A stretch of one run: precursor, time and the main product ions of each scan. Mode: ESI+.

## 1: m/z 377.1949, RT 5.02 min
- 95.0861 <32.62>
- 107.0860 <27.81>
- 109.0655 <25.02>
- 119.0862 <30.69>
- 121.1012 <27.32>
- 131.0496 <28.61>
- 133.1014 <26.51>
- 229.1232 <34.13>
- 239.1069 <24.84>
- 257.1173 <32.35>
- 257.1537 <25.02>
- 267.1381 <30.91>
- 281.1546 <26.10>
- 285.1133 <31.35>
- 285.1491 <45.87>
- 299.1645 <45.92>
- 317.1755 <30.27>
- 327.1589 <32.06>
- 345.1331 <29.13>
- 345.1700 <47.17>
- 359.1854 <32.20>
- 377.1945 <100.00>

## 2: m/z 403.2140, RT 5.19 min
- 81.0706 <19.48>
- 95.0863 <37.16>
- 107.0860 <40.41>
- 109.1017 <21.18>
- 119.0860 <26.66>
- 133.1015 <25.59>
- 135.0805 <29.98>
- 145.1010 <29.93>
- 147.1173 <21.88>
- 149.0964 <26.12>
- 157.1011 <28.47>
- 159.1175 <21.29>
- 161.0967 <20.04>
- 173.0965 <20.53>
- 187.1125 <21.56>
- 311.1647 <19.53>
- 325.1810 <26.90>
- 353.1744 <20.41>
- 371.1874 <45.43>
- 385.2006 <23.68>
- 385.2388 <26.12>
- 403.2095 <100.00>

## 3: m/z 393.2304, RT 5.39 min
- 81.0708 <59.46>
- 93.0706 <58.88>
- 95.0860 <72.38>
- 97.0657 <65.34>
- 105.0703 <78.55>
- 107.0862 <100.00>
- 109.0655 <71.97>
- 115.0759 <60.32>
- 119.0862 <91.06>
- 121.1016 <60.73>
- 133.1018 <88.24>
- 145.1015 <76.30>
- 147.1170 <62.57>
- 149.0968 <71.28>
- 171.1169 <70.47>
- 199.1496 <58.48>
- 269.1535 <64.53>
- 283.1693 <64.30>
- 301.1794 <62.98>
- 315.1950 <71.80>
- 361.2015 <57.90>
- 393.2312 <76.70>

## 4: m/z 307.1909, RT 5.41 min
- 81.0706 <35.25>
- 107.0860 <42.65>
- 133.1015 <39.94>
- 137.0962 <38.79>
- 145.1013 <41.53>
- 159.1168 <43.41>
- 173.0963 <41.82>
- 173.1327 <47.19>
- 187.1121 <49.24>
- 201.0911 <36.65>
- 201.1265 <35.86>
- 215.1072 <77.10>
- 215.1424 <38.28>
- 229.1229 <43.26>
- 229.1590 <46.63>
- 233.1171 <44.75>
- 247.1322 <59.86>
- 247.1694 <55.13>
- 257.1533 <41.70>
- 275.1290 <60.06>
- 275.1643 <80.22>
- 307.1896 <100.00>

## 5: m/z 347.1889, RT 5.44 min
- 81.0707 <18.97>
- 105.0705 <22.91>
- 107.0862 <22.83>
- 109.1019 <18.60>
- 119.0861 <21.77>
- 121.1016 <23.52>
- 145.1013 <20.37>
- 147.1174 <19.62>
- 159.1172 <20.54>
- 185.1328 <20.81>
- 199.1114 <23.38>
- 213.1278 <32.18>
- 227.1434 <22.35>
- 241.1228 <20.87>
- 255.1384 <34.25>
- 269.1541 <21.09>
- 287.1652 <29.49>
- 315.1595 <46.29>
- 315.1964 <32.71>
- 329.1751 <26.20>
- 329.2118 <24.23>
- 347.1843 <100.00>

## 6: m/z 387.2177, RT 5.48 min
- 93.0706 <12.82>
- 95.0861 <11.21>
- 105.0704 <10.38>
- 107.0861 <14.31>
- 109.1019 <14.73>
- 119.0860 <15.37>
- 121.1017 <10.90>
- 133.1015 <13.73>
- 145.1017 <11.90>
- 147.1169 <10.61>
- 157.1018 <9.77>
- 159.1171 <14.03>
- 171.1173 <14.86>
- 183.1179 <10.10>
- 185.1332 <9.82>
- 295.1704 <10.99>
- 323.1646 <14.81>
- 327.1966 <12.57>
- 355.1913 <22.03>
- 369.2065 <10.35>
- 369.2437 <12.82>
- 387.2154 <100.00>

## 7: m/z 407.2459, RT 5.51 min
- 79.0549 <52.34>
- 81.0705 <71.49>
- 93.0706 <92.98>
- 95.0861 <61.48>
- 107.0860 <80.90>
- 109.0654 <55.00>
- 109.1019 <78.79>
- 119.0857 <57.53>
- 121.1014 <75.07>
- 133.1016 <58.13>
- 145.1013 <79.94>
- 151.0754 <59.73>
- 159.1174 <82.69>
- 161.0964 <61.07>
- 163.1122 <67.54>
- 201.1280 <60.38>
- 265.1573 <53.40>
- 297.1832 <100.00>
- 325.1805 <72.45>
- 343.1908 <82.32>
- 357.2062 <62.08>
- 375.2169 <87.37>

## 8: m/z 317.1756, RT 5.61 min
- 81.0706 <12.22>
- 93.0706 <12.42>
- 119.0860 <12.78>
- 123.1171 <12.32>
- 135.0807 <13.57>
- 145.1016 <11.23>
- 159.1173 <11.30>
- 171.1171 <11.98>
- 197.1334 <16.33>
- 213.1277 <13.17>
- 215.1436 <12.68>
- 225.1282 <11.97>
- 239.1434 <15.61>
- 243.1380 <19.46>
- 257.1180 <11.61>
- 257.1543 <24.90>
- 271.1700 <11.56>
- 271.2065 <12.72>
- 285.1494 <20.76>
- 299.1648 <19.23>
- 299.2009 <26.81>
- 317.1738 <100.00>

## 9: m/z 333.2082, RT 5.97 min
- 91.0549 <10.78>
- 93.0707 <15.61>
- 95.0863 <15.23>
- 119.0861 <15.97>
- 135.0808 <21.45>
- 135.1169 <10.61>
- 145.1013 <14.97>
- 157.1018 <13.29>
- 159.1172 <15.20>
- 163.1119 <10.89>
- 199.1128 <12.38>
- 213.1284 <15.61>
- 227.1437 <11.05>
- 241.1595 <13.16>
- 255.1749 <11.58>
- 259.1710 <13.11>
- 273.1490 <22.38>
- 283.1692 <18.21>
- 287.2015 <15.43>
- 301.1811 <19.06>
- 315.1960 <12.70>
- 333.2052 <100.00>

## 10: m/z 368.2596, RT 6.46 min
- 95.0858 <4.65>
- 109.1018 <4.46>
- 117.8822 <3.39>
- 119.0852 <3.73>
- 121.1015 <4.83>
- 133.1013 <5.27>
- 135.0811 <4.09>
- 201.1640 <7.15>
- 233.7592 <3.80>
- 237.1659 <3.74>
- 259.1695 <4.77>
- 272.1567 <3.63>
- 273.1873 <3.82>
- 301.2149 <4.74>
- 368.2603 <100.00>

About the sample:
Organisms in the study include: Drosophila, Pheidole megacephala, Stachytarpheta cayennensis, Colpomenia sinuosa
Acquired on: Q Exactive
Method: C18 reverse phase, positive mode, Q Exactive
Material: seawater dissolved organic matter
Extract: methanol (100%)
Latitude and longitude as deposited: 21.64 N, 158.06 W
Data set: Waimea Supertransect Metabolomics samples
